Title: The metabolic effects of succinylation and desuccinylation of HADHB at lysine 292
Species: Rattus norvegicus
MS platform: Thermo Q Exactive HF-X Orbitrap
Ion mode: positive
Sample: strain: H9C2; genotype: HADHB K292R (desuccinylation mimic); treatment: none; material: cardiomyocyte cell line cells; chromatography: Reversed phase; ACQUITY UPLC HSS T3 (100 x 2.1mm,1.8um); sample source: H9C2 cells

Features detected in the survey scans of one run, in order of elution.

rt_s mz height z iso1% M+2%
557 238.9524 8.6e5 - - -
557 125.0354 7.1e5 - - -
558 150.0202 1.2e6 - - -
558 207.9939 1.0e6 - - -
558 183.1010 8.7e5 - - -
558 168.9818 7.4e5 - - -
558 299.0618 6.8e5 - - -
558 115.5221 2.8e6 - - -
558 251.0472 7.9e5 - - -
558 89.0036 6.9e5 - - -
558 99.0557 4.9e5 - - -
559 129.0657 7.7e5 - - -
559 99.0106 7.5e5 - - -
560 113.9598 8.1e5 - - -
560 82.0228 7.3e5 - - -
561 281.0216 1.5e6 - - -
561 239.0303 1.0e6 - - -
561 186.0241 8.7e5 - - -
561 229.1439 6.9e5 - - -
561 85.0766 1.1e6 - - -
561 145.1220 9.4e5 - - -
561 180.0451 8.6e5 - - -
561 106.5394 7.9e5 - - -
562 218.0606 9.5e5 - - -
563 292.2349 8.7e5 - - -
563 147.0804 6.8e5 - - -
563 217.1593 8.7e5 - - -
563 163.0472 7.7e5 - - -
563 149.9883 6.9e5 - - -
564 109.0175 8.0e5 - - -
566 110.0301 2.9e6 - - -
566 149.0307 8.6e5 - - -
567 186.0444 9.3e5 - - -
567 186.0761 9.0e5 - - -
567 128.1075 8.9e5 - - -
567 308.0906 7.0e5 - - -
567 116.0022 5.6e5 - - -
567 165.9943 4.4e6 - - -
567 109.0766 7.3e5 - - -
567 408.9181 7.3e5 - - -
567 91.0062 7.1e5 - - -
567 194.9946 6.5e5 - - -
568 213.0161 8.5e5 - - -
568 102.0384 8.2e5 - - -
568 205.0288 7.8e5 - - -
568 191.9626 6.2e5 - - -
569 335.2785 6.6e5 - - -
569 310.1137 6.2e5 - - -
569 141.1275 6.0e5 - - -
570 135.0438 8.0e5 - - -
570 137.0252 6.7e5 - - -
570 153.0771 5.8e5 - - -
570 156.1019 5.3e5 - - -
571 209.0091 7.4e5 - - -
571 201.0888 6.8e5 - - -
572 199.9754 7.9e5 - - -
572 142.0864 7.0e5 - - -
573 217.0102 8.8e5 - - -
573 150.5056 8.0e5 - - -
573 121.0238 8.0e5 - - -
573 190.9672 6.8e5 - - -
573 170.9609 5.3e5 - - -
573 148.0601 5.3e5 - - -
573 110.0117 1.7e6 - - -
573 158.0812 8.9e5 - - -
573 238.9527 8.1e5 - - -
573 385.3466 7.8e5 - - -
573 149.0597 7.3e5 - - -
573 101.5089 5.0e5 - - -
574 149.9883 7.2e5 - - -
575 91.0280 1.1e6 - - -
575 239.0304 7.9e5 - - -
575 165.0912 6.7e5 - - -
575 151.0156 6.3e5 - - -
575 100.0126 5.8e5 - - -
575 177.0912 5.1e5 - - -
576 85.0508 7.6e5 - - -
576 221.0112 7.4e5 - - -
576 147.0806 7.1e5 - - -
576 226.0150 6.2e5 - - -
576 155.9679 1.4e6 - - -
576 209.0087 8.2e5 - - -
576 152.0706 7.9e5 - - -
577 146.0528 7.2e5 - - -
577 538.1629 5.4e5 - - -
577 137.0252 5.3e5 - - -
578 80.9485 5.8e5 - - -
579 213.1852 6.2e5 - - -
579 179.1071 5.8e5 - - -
579 222.0554 5.3e5 - - -
579 270.9335 5.1e5 - - -
580 109.0453 8.2e5 - - -
580 149.0300 8.0e5 - - -
580 82.0229 7.7e5 - - -
580 127.0448 7.4e5 - - -
580 111.0557 7.4e5 - - -
580 88.0794 7.2e5 - - -
581 239.9950 9.9e5 - - -
581 116.1075 8.8e5 - - -
581 167.0560 7.4e5 - - -
581 149.1326 6.3e5 - - -
582 150.0200 7.9e5 - - -
582 163.9685 7.0e5 - - -
582 128.1072 5.9e5 - - -
582 227.2002 5.3e5 - - -
582 85.0512 7.4e5 - - -
583 118.0483 6.7e5 - - -
583 217.0477 6.4e5 - - -
583 141.1274 6.0e5 - - -
583 175.0963 6.0e5 - - -
584 149.0308 6.9e5 - - -
584 503.1049 6.8e5 - - -
584 138.9804 6.7e5 - - -
584 172.1331 5.5e5 - - -
584 271.2258 4.9e5 - - -
584 104.0307 4.7e5 - - -
585 89.0683 7.0e5 - - -
585 151.0754 6.9e5 - - -
585 218.1108 6.2e5 - - -
585 462.1469 5.7e5 - - -
585 213.0154 5.1e5 - - -
585 187.1332 6.0e5 - - -
586 186.0240 7.2e5 - - -
587 199.1794 6.6e5 - - -
587 197.1172 6.5e5 - - -
587 91.0088 5.8e5 - - -
588 88.0794 6.8e5 - - -
588 149.1324 5.8e5 - - -
588 191.9626 5.4e5 - - -
588 117.0548 4.8e5 - - -
588 230.0306 4.7e5 - - -
588 195.0165 7.2e5 - - -
588 221.1536 7.0e5 - - -
588 142.0346 4.8e5 - - -
589 158.0812 7.3e5 - - -
589 213.1846 6.8e5 - - -
589 393.2195 5.0e5 - - -
589 239.1627 4.6e5 - - -
590 129.9792 6.2e5 - - -
590 313.2730 6.0e5 - - -
590 141.1274 5.7e5 - - -
590 124.0760 5.6e5 - - -
591 114.9642 7.5e5 - - -
591 206.1470 7.0e5 - - -
591 200.9858 6.4e5 - - -
591 112.1124 7.7e5 - - -
591 116.9721 7.1e5 - - -
591 686.2007 6.7e5 - - -
592 291.2524 8.5e5 - - -
592 207.1744 8.1e5 - - -
592 109.0765 6.9e5 - - -
594 88.1126 6.0e5 - - -
594 143.0814 6.0e5 - - -
594 150.0558 5.7e5 - - -
594 85.0766 5.1e6 - - -
594 101.0714 3.1e6 - - -
594 99.0558 1.3e6 - - -
594 284.9717 8.8e5 - - -
594 120.9665 8.0e5 - - -
594 175.0967 7.1e5 - - -
594 187.0166 6.9e5 - - -
594 209.1540 6.2e5 - - -
595 183.0244 7.7e5 - - -
